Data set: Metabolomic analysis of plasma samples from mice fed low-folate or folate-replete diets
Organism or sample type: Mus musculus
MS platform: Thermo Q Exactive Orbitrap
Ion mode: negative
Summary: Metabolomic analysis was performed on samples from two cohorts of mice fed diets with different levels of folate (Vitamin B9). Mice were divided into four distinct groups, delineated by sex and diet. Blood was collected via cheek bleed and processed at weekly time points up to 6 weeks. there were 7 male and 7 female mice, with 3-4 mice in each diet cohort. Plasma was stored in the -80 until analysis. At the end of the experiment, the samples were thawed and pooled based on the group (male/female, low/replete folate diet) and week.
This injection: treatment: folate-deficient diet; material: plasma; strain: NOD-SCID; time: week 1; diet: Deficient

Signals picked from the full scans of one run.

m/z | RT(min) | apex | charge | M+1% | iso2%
895.373 | 17.74 | 1.5e5 | - | - | -
803.074 | 17.76 | 9.1e4 | - | - | -
686.281 | 17.76 | 8.6e4 | - | - | -
874.052 | 17.76 | 6.0e4 | - | - | -
966.018 | 17.76 | 5.9e4 | - | - | -
200.958 | 17.76 | 4.8e4 | - | - | -
719.098 | 17.76 | 4.6e4 | - | - | -
110.025 | 17.76 | 3.6e4 | - | - | -
134.986 | 17.76 | 3.4e4 | - | - | -
82.975 | 17.78 | 1.9e5 | - | - | -
134.973 | 17.78 | 1.3e5 | - | - | -
838.396 | 17.78 | 8.9e4 | 3 | 78 | -
878.713 | 17.78 | 7.0e4 | - | - | -
767.754 | 17.80 | 1.5e5 | - | - | -
790.076 | 17.80 | 8.9e4 | - | - | -
196.867 | 17.80 | 6.6e4 | - | - | -
163.017 | 17.84 | 1.5e5 | - | - | -
91.639 | 17.84 | 1.5e5 | - | - | -
313.918 | 17.86 | 4.0e5 | - | - | -
102.990 | 17.86 | 1.2e5 | - | - | -
180.927 | 17.86 | 1.2e5 | - | - | -
120.973 | 17.86 | 8.0e4 | - | - | -
269.928 | 17.88 | 4.3e5 | - | - | -
162.966 | 17.88 | 3.5e5 | - | - | -
115.077 | 17.88 | 2.9e5 | - | - | -
294.921 | 17.88 | 2.7e5 | - | - | -
162.905 | 17.88 | 1.9e5 | - | - | -
389.878 | 17.88 | 1.4e5 | - | - | -
122.931 | 17.88 | 1.2e5 | - | - | -
312.924 | 17.88 | 1.1e5 | - | - | -
114.936 | 17.88 | 1.1e5 | - | - | -
228.893 | 17.88 | 8.5e4 | - | - | -
188.871 | 17.88 | 7.8e4 | - | - | -
334.735 | 17.88 | 7.8e4 | - | - | -
190.955 | 17.89 | 3.6e5 | - | - | -
686.781 | 17.89 | 2.0e5 | - | - | -
654.792 | 17.89 | 1.6e5 | - | - | -
228.839 | 17.89 | 1.6e5 | - | - | -
167.961 | 17.89 | 1.4e5 | - | - | -
266.930 | 17.89 | 1.1e5 | - | - | -
696.775 | 17.89 | 1.1e5 | - | - | -
286.891 | 17.89 | 9.8e4 | - | - | -
99.007 | 17.89 | 7.4e4 | - | - | -
970.689 | 17.91 | 4.5e5 | - | - | -
162.953 | 17.91 | 4.2e5 | - | - | -
739.262 | 17.91 | 3.4e5 | - | - | -
480.853 | 17.91 | 3.3e5 | - | - | -
188.931 | 17.91 | 3.3e5 | - | - | -
182.989 | 17.91 | 3.1e5 | - | - | -
256.927 | 17.91 | 3.0e5 | - | - | -
482.872 | 17.91 | 2.9e5 | - | - | -
171.961 | 17.91 | 2.9e5 | - | - | -
860.052 | 17.91 | 2.9e5 | - | - | -
334.881 | 17.91 | 2.8e5 | - | - | -
873.384 | 17.91 | 2.1e5 | - | - | -
296.920 | 17.91 | 2.0e5 | - | - | -
229.023 | 17.91 | 2.0e5 | - | - | -
100.002 | 17.91 | 1.7e5 | - | - | -
124.002 | 17.91 | 1.6e5 | - | - | -
454.353 | 17.91 | 1.5e5 | - | - | -
931.195 | 17.91 | 1.4e5 | - | - | -
802.743 | 17.93 | 4.2e5 | - | - | -
767.419 | 17.93 | 3.6e5 | - | - | -
334.918 | 17.93 | 3.0e5 | - | - | -
270.929 | 17.93 | 2.9e5 | - | - | -
683.444 | 17.93 | 2.9e5 | - | - | -
580.314 | 17.93 | 2.4e5 | - | - | -
362.892 | 17.93 | 2.3e5 | - | - | -
164.978 | 17.93 | 1.9e5 | - | - | -
294.918 | 17.93 | 1.8e5 | - | - | -
237.933 | 17.93 | 1.7e5 | - | - | -
189.008 | 17.93 | 1.2e5 | - | - | -
100.219 | 17.93 | 1.2e5 | - | - | -
83.726 | 17.93 | 1.1e5 | - | - | -
295.037 | 17.93 | 8.7e4 | - | - | -
76.200 | 17.93 | 6.7e4 | - | - | -
772.250 | 17.95 | 4.3e5 | 2 | 53 | -
91.640 | 17.95 | 3.7e5 | - | - | -
950.691 | 17.95 | 2.8e5 | - | - | -
825.231 | 17.95 | 2.6e5 | - | - | -
633.298 | 17.95 | 2.6e5 | 2 | 76 | -
845.229 | 17.95 | 2.6e5 | - | - | -
898.210 | 17.95 | 2.1e5 | - | - | -
303.910 | 17.95 | 1.9e5 | - | - | -
103.414 | 17.95 | 1.7e5 | - | - | -
185.976 | 17.95 | 1.7e5 | - | - | -
588.837 | 17.95 | 1.4e5 | - | - | -
527.331 | 17.95 | 1.2e5 | - | - | -
692.786 | 17.95 | 1.2e5 | - | - | -
356.905 | 17.95 | 1.1e5 | - | - | -
720.769 | 17.95 | 1.1e5 | - | - | -
760.758 | 17.95 | 1.1e5 | - | - | -
103.412 | 17.95 | 1.1e5 | - | - | -
306.922 | 17.95 | 9.9e4 | - | - | -
173.958 | 17.95 | 9.6e4 | - | - | -
335.398 | 17.95 | 9.5e4 | - | - | -
79.865 | 17.95 | 8.8e4 | - | - | -
73.978 | 17.95 | 8.6e4 | - | - | -
70.313 | 17.95 | 7.1e4 | - | - | -
85.752 | 17.95 | 6.8e4 | - | - | -
